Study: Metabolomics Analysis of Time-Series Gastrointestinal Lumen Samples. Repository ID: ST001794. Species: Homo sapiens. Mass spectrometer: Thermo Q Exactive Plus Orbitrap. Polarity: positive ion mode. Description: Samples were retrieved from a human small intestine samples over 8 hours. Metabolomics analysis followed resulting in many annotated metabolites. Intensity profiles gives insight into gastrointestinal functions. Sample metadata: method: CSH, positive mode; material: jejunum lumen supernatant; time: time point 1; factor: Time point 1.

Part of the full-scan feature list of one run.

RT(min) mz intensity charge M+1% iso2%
4.59 632.530 1.7e5 - - -
4.59 243.942 8.8e4 - - -
4.60 200.953 1.2e5 - - -
4.60 676.866 7.6e4 - - -
4.61 164.931 1.7e5 - - -
4.61 618.515 1.4e5 - - -
4.61 360.325 8.6e4 - - -
4.61 160.032 8.3e4 - - -
4.61 264.929 8.1e4 - - -
4.62 302.142 1.0e5 - - -
4.62 415.213 7.5e4 - - -
4.62 466.887 1.7e5 - - -
4.62 258.151 1.4e5 - - -
4.62 196.219 9.7e4 - - -
4.63 214.120 1.3e5 - - -
4.64 214.109 2.7e5 - - -
4.64 196.222 8.7e4 - - -
4.65 430.245 2.4e5 - - -
4.65 142.004 3.6e5 - - -
4.65 252.047 1.9e5 - - -
4.65 626.217 8.1e4 - - -
4.66 434.019 7.8e4 - - -
4.66 227.207 7.4e4 - - -
4.68 356.911 2.8e5 - - -
4.68 755.559 2.2e5 1 44 -
4.68 234.116 7.9e4 - - -
4.68 412.855 7.3e4 - - -
4.69 803.546 3.5e5 - - -
4.69 196.180 1.6e5 - - -
4.69 368.390 1.2e5 - - -
4.69 592.834 7.4e4 - - -
4.70 178.123 1.2e5 - - -
4.70 850.254 1.2e5 - - -
4.70 851.255 1.0e5 1 85 -
4.71 196.120 1.0e5 - - -
4.71 228.197 8.6e4 - - -
4.71 492.886 8.6e4 - - -
4.71 187.127 7.7e4 - - -
4.71 449.155 7.3e4 - - -
4.72 198.177 2.8e5 - - -
4.72 739.574 8.7e4 - - -
4.72 196.157 8.4e4 - - -
4.72 246.244 8.1e4 - - -
4.73 159.027 1.4e5 - - -
4.73 198.196 1.2e5 - - -
4.74 214.113 1.7e5 - - -
4.74 983.719 1.2e5 - - -
4.75 178.134 9.3e4 - - -
4.75 217.098 7.4e4 - - -
4.76 196.160 1.5e5 - - -
4.76 810.612 9.9e4 - - -
4.77 218.921 1.8e5 - - -
4.77 214.117 1.2e5 - - -
4.77 198.197 1.2e5 - - -
4.77 196.220 1.0e5 - - -
4.77 214.123 8.5e4 - - -
4.77 470.333 7.6e4 - - -
4.78 214.030 4.4e5 - - -
4.78 198.236 8.6e4 - - -
4.78 233.122 8.1e4 - - -
4.78 215.151 7.3e4 - - -
4.79 237.077 1.2e5 - - -
4.79 462.875 7.9e4 - - -
4.80 161.027 9.0e4 - - -
4.80 215.035 8.5e4 - - -
4.81 158.035 1.0e5 - - -
4.81 158.020 9.8e4 - - -
4.81 304.895 8.0e4 - - -
4.81 196.180 1.7e5 - - -
4.81 197.168 1.0e5 - - -
4.82 422.883 1.1e5 - - -
4.83 703.577 3.3e5 1 47 -
4.83 196.162 1.6e5 - - -
4.83 456.858 1.2e5 - - -
4.84 278.894 2.1e5 - - -
4.84 804.549 1.6e5 1 27 -
4.84 211.194 1.2e5 - - -
4.84 614.410 1.2e5 1 32 -
4.84 412.855 9.8e4 - - -
4.84 246.244 7.8e4 - - -
4.85 556.862 9.9e4 - - -
4.85 626.350 9.9e4 - - -
4.86 449.339 1.8e5 - - -
4.86 142.160 1.2e5 - - -
4.86 454.294 8.3e4 - - -
4.87 334.236 1.1e5 - - -
4.87 478.845 1.0e5 - - -
4.87 156.139 8.1e4 - - -
4.87 534.453 7.9e4 - - -
4.88 198.197 1.2e5 - - -
4.89 140.998 1.1e5 - - -
4.90 755.559 1.8e5 1 42 -
4.90 294.244 1.1e5 - - -
4.90 260.152 1.1e5 - - -
4.90 158.035 1.1e5 - - -
4.90 546.833 8.6e4 - - -
4.90 232.115 7.9e4 - - -
4.90 219.196 7.3e4 - - -
4.91 220.935 2.7e5 - - -
4.91 716.570 1.9e5 - - -
4.91 738.551 1.4e5 - - -
4.91 215.106 1.1e5 - - -
4.91 130.162 7.4e4 - - -
4.91 359.328 1.0e5 - - -
4.91 432.240 8.8e4 - - -
4.92 291.244 9.3e4 - - -
4.92 157.991 8.0e4 - - -
4.93 216.923 4.8e5 - - -
4.93 369.353 3.2e5 1 27 -
4.93 198.177 3.0e5 - - -
4.93 294.940 2.6e5 - - -
4.93 472.904 2.6e5 - - -
4.93 424.898 1.9e5 - - -
4.93 465.378 1.9e5 - - -
4.93 218.152 1.1e5 - - -
4.93 416.375 1.1e5 - - -
4.93 281.268 1.0e5 - - -
4.93 252.233 8.5e4 - - -
4.94 320.257 3.5e5 - - -
4.94 140.069 2.7e5 - - -
4.94 480.397 2.2e5 - - -
4.94 241.174 2.0e5 - - -
4.94 494.413 1.8e5 - - -
4.94 336.252 1.7e5 - - -
4.94 534.874 1.6e5 - - -
4.94 196.160 1.5e5 - - -
4.94 304.262 1.3e5 - - -
4.94 530.863 1.2e5 - - -
4.94 360.325 1.2e5 - - -
4.94 385.380 1.1e5 - - -
4.94 383.365 1.1e5 - - -
4.94 195.187 8.6e4 - - -
4.94 397.380 8.2e4 - - -
4.94 352.247 8.2e4 - - -
4.94 422.328 1.2e5 - - -
4.94 381.299 9.2e4 - - -
4.94 198.957 7.4e4 - - -
4.95 540.891 2.1e5 - - -
4.95 436.329 1.6e5 - - -
4.95 450.359 1.2e5 - - -
4.95 198.236 7.4e4 - - -
4.96 214.030 4.0e5 - - -
4.96 159.027 1.3e5 - - -
4.96 213.233 8.0e4 - - -
4.97 414.870 1.3e5 - - -
4.97 456.858 9.9e4 - - -
4.97 252.047 2.3e5 - - -
4.98 214.036 4.3e5 - - -
4.98 598.850 1.4e5 - - -
4.98 183.194 8.2e4 - - -
4.98 143.155 7.9e4 - - -
4.98 490.871 7.6e4 - - -
4.99 158.035 1.1e5 - - -
4.99 449.155 9.7e4 - - -
5.00 619.381 8.8e4 - - -
5.00 598.452 1.9e5 1 24 -
5.00 258.151 1.5e5 - - -
5.01 603.407 4.9e5 1 34 -
5.01 362.927 4.9e5 - - -
5.01 225.210 2.7e5 - - -
5.01 346.882 1.7e5 - - -
5.01 197.168 9.9e4 - - -
5.01 284.911 9.9e4 - - -
5.01 626.483 9.1e4 - - -
5.01 196.121 8.5e4 - - -
5.01 412.855 8.2e4 - - -
5.01 1211.820 8.1e4 - - -
5.01 187.127 8.0e4 - - -
5.01 319.245 7.8e4 - - -
5.02 1231.745 1.9e5 1 89 58
5.02 557.419 1.8e5 1 45 -
5.02 580.495 1.6e5 - - -
5.02 1215.771 1.3e5 1 104 -
5.02 302.142 1.1e5 - - -
5.02 215.106 1.1e5 - - -
5.03 535.437 2.7e5 1 37 -
5.03 352.899 2.6e5 - - -
5.03 430.245 2.2e5 - - -
5.03 173.079 1.7e5 - - -
5.03 342.870 8.1e4 - - -
5.03 264.930 7.9e4 - - -
5.03 227.207 7.7e4 - - -
5.03 276.200 7.3e4 - - -
5.03 415.274 2.4e5 - - -
5.03 488.874 1.9e5 - - -
5.03 608.879 1.8e5 - - -
5.03 198.197 1.3e5 - - -
5.03 122.097 1.1e5 - - -
5.03 482.858 8.6e4 - - -
5.03 198.238 7.7e4 - - -
5.03 132.139 7.5e4 - - -
5.03 186.054 7.4e4 - - -
5.04 210.059 1.3e5 - - -
5.04 410.857 1.2e5 - - -
5.04 157.084 1.1e5 - - -
5.04 498.903 1.0e5 - - -
5.04 602.861 7.9e4 - - -
5.04 379.917 7.6e4 - - -
5.05 524.845 1.2e5 - - -
5.05 128.954 8.8e4 - - -
5.05 232.115 8.5e4 - - -
5.05 592.833 7.2e4 - - -
5.06 420.886 3.1e5 - - -
5.06 463.428 2.6e5 1 41 -
5.06 196.160 1.6e5 - - -
5.06 440.351 1.2e5 - - -
5.06 158.020 1.1e5 - - -
5.06 450.359 1.1e5 - - -
5.06 214.116 1.1e5 - - -
5.06 198.134 7.9e4 - - -
5.07 803.546 3.3e5 - - -
5.07 187.058 2.1e5 - - -
5.07 505.474 9.1e4 - - -
5.07 159.027 7.7e4 - - -
5.08 157.991 8.9e4 - - -
5.08 198.135 7.4e4 - - -
5.08 200.953 7.4e4 - - -
5.09 213.229 1.6e5 - - -
5.09 214.113 1.6e5 - - -
5.09 568.532 7.4e4 - - -
5.09 494.568 1.4e5 - - -
5.09 228.233 8.1e4 - - -
5.10 449.339 2.0e5 1 24 -
5.11 214.953 7.8e4 - - -
5.12 770.560 1.6e5 - - -
5.12 824.553 9.4e4 - - -
5.13 808.064 4.5e5 - - -
5.13 797.534 4.3e5 - - -
5.13 876.053 2.3e5 2 104 -
5.13 838.547 1.7e5 - - -
5.13 775.645 1.4e5 - - -
5.13 870.536 1.4e5 - - -
5.13 836.542 1.4e5 2 95 -
5.13 1131.863 4.9e5 2 112 -
5.13 758.572 4.5e5 1 56 -
5.13 179.646 3.9e5 - - -
5.13 841.557 2.4e5 1 60 -
5.13 717.945 2.3e5 1 27 -
5.13 184.890 2.2e5 - - -
5.13 802.549 2.0e5 2 131 -
5.13 1126.846 1.9e5 2 136 -
5.13 1524.147 1.8e5 - - -
5.13 736.567 1.8e5 1 65 -
5.13 1165.856 1.5e5 2 154 -
5.13 801.545 1.4e5 - - -
5.14 718.671 2.5e5 - - -
5.14 304.178 1.8e5 - - -
5.14 771.061 1.7e5 - - -
5.14 1161.343 1.5e5 - - -
5.14 184.895 1.2e5 - - -
5.14 1087.380 7.2e4 - - -
5.15 1434.177 3.4e5 1 92 -
5.15 1456.664 3.1e5 - - -
5.15 179.651 2.5e5 - - -
5.15 768.555 1.8e5 2 129 -
5.15 728.583 1.3e5 - - -
5.15 871.037 1.1e5 - - -
5.15 161.793 8.2e4 - - -
5.15 185.142 7.2e4 - - -
5.16 756.553 3.1e5 1 44 -
5.16 774.572 2.9e5 - - -
5.16 804.553 2.3e5 2 55 -
5.16 1525.149 2.2e5 1 27 -
5.16 842.059 2.1e5 - - -
5.16 798.536 2.1e5 1 75 -
5.16 125.000 1.7e5 - - -
5.16 1199.849 1.6e5 2 81 -
5.16 737.069 1.5e5 - - -
5.16 717.224 1.4e5 - - -
5.16 770.057 1.3e5 - - -
5.16 230.141 1.1e5 - - -
5.16 943.538 2.0e5 - - -
5.17 214.037 2.7e5 - - -
5.17 937.520 9.8e4 - - -
5.18 359.328 1.1e5 - - -
5.18 214.125 9.8e4 - - -
5.19 449.339 2.5e5 - - -
5.19 167.155 1.6e5 - - -
5.19 865.521 1.2e5 - - -
5.19 944.540 9.6e4 - - -
5.19 214.067 2.1e5 - - -
5.20 214.030 4.5e5 - - -
5.20 297.263 1.0e5 - - -
5.20 214.058 8.3e4 - - -
5.20 239.150 8.1e4 - - -
5.21 196.181 1.5e5 - - -
5.21 784.587 1.3e5 - - -
5.21 164.137 8.7e4 - - -
5.22 158.035 1.0e5 - - -
5.22 130.162 9.8e4 - - -
5.22 158.020 9.7e4 - - -
5.23 140.998 9.1e4 - - -
5.23 142.004 3.5e5 - - -
5.23 196.122 9.5e4 - - -
5.23 924.273 8.8e4 1 63 -
5.23 223.217 7.2e4 - - -
5.24 215.106 9.5e4 - - -
5.25 652.452 2.8e5 1 49 -
5.25 631.498 1.6e5 1 25 -
5.25 278.249 7.9e4 - - -
5.26 708.514 4.0e5 1 53 -
5.26 586.441 3.2e5 1 33 -
5.26 607.393 3.1e5 1 47 -
5.26 687.561 2.8e5 1 39 -
5.26 629.375 2.4e5 - - -
5.26 673.545 2.0e5 - - -
5.26 674.549 1.5e5 - - -
5.26 624.420 1.4e5 - - -
5.26 509.506 1.4e5 1 28 -
5.26 140.997 9.3e4 - - -
5.26 124.087 1.1e5 - - -
5.26 492.886 8.9e4 - - -
5.26 158.064 7.8e4 - - -
5.26 186.055 7.4e4 - - -
5.28 220.935 2.6e5 - - -
5.28 294.940 2.4e5 - - -
5.28 308.208 7.4e4 - - -
5.29 456.858 1.2e5 - - -
5.29 136.105 7.6e4 - - -
5.29 354.896 8.7e4 - - -
5.29 556.862 8.1e4 - - -
5.29 198.137 7.9e4 - - -
5.30 125.108 3.3e5 - - -
5.30 122.097 1.0e5 - - -
5.30 199.181 8.8e4 - - -
5.30 422.883 8.1e4 - - -
5.30 378.299 7.4e4 - - -
5.31 610.579 8.0e4 - - -
5.31 152.948 7.8e4 - - -
5.32 352.899 2.7e5 - - -
5.32 304.262 1.4e5 - - -
5.32 144.983 1.0e5 - - -
5.32 128.954 8.2e4 - - -
5.32 157.084 8.0e4 - - -
5.32 592.834 7.4e4 - - -
5.33 640.590 1.8e5 1 48 -
5.33 410.858 1.3e5 - - -
5.33 215.106 9.9e4 - - -
5.33 676.866 8.7e4 - - -
5.33 196.157 8.0e4 - - -
5.34 196.221 1.1e5 - - -
5.34 198.237 8.5e4 - - -
5.35 362.928 5.0e5 - - -
5.35 524.845 9.7e4 - - -
5.35 602.862 8.7e4 - - -
5.35 214.117 1.5e5 - - -
5.35 534.874 1.5e5 - - -
5.35 198.197 1.4e5 - - -
5.35 186.222 1.1e5 - - -
5.35 214.060 9.7e4 - - -
5.35 342.870 8.0e4 - - -
5.35 220.168 7.6e4 - - -
5.36 540.891 2.1e5 - - -
5.36 218.921 2.1e5 - - -
5.36 346.882 1.5e5 - - -
5.36 414.870 1.3e5 - - -
5.36 626.351 1.1e5 - - -
5.36 157.991 7.6e4 - - -
5.37 803.547 4.8e5 - - -
5.37 320.257 3.9e5 - - -
5.37 356.911 2.7e5 - - -
5.37 469.331 1.3e5 - - -
5.37 498.903 1.1e5 - - -
5.37 214.131 9.6e4 - - -
5.37 805.552 8.9e4 - - -
5.38 466.887 1.7e5 - - -
5.38 214.958 1.6e5 - - -
5.38 334.237 1.0e5 - - -
5.38 420.887 3.3e5 - - -
5.38 213.229 1.6e5 - - -
5.38 218.152 8.8e4 - - -
5.38 482.858 8.0e4 - - -
5.39 216.923 4.8e5 - - -
5.39 225.210 2.6e5 - - -
5.39 398.899 1.5e5 - - -
5.39 237.077 1.3e5 - - -
5.39 172.134 9.8e4 - - -
5.39 178.135 9.0e4 - - -
5.39 227.207 8.3e4 - - -
5.40 197.168 1.3e5 - - -
5.40 396.421 1.2e5 - - -
5.40 140.998 9.5e4 - - -
5.40 434.019 7.6e4 - - -
5.40 186.055 7.4e4 - - -
5.41 211.194 1.3e5 - - -
5.41 412.855 9.3e4 - - -
5.41 187.127 7.5e4 - - -
5.41 239.226 1.8e5 - - -
5.41 214.124 8.9e4 - - -
5.41 230.141 8.6e4 - - -
5.41 170.028 7.6e4 - - -
5.42 488.874 1.9e5 - - -
5.42 164.931 1.1e5 - - -
5.42 492.886 8.8e4 - - -
5.42 432.240 8.4e4 - - -
5.43 158.965 2.5e5 - - -
5.43 141.139 8.4e4 - - -
5.44 472.904 2.8e5 - - -
5.44 804.550 2.5e5 - - -
5.44 217.106 2.3e5 - - -
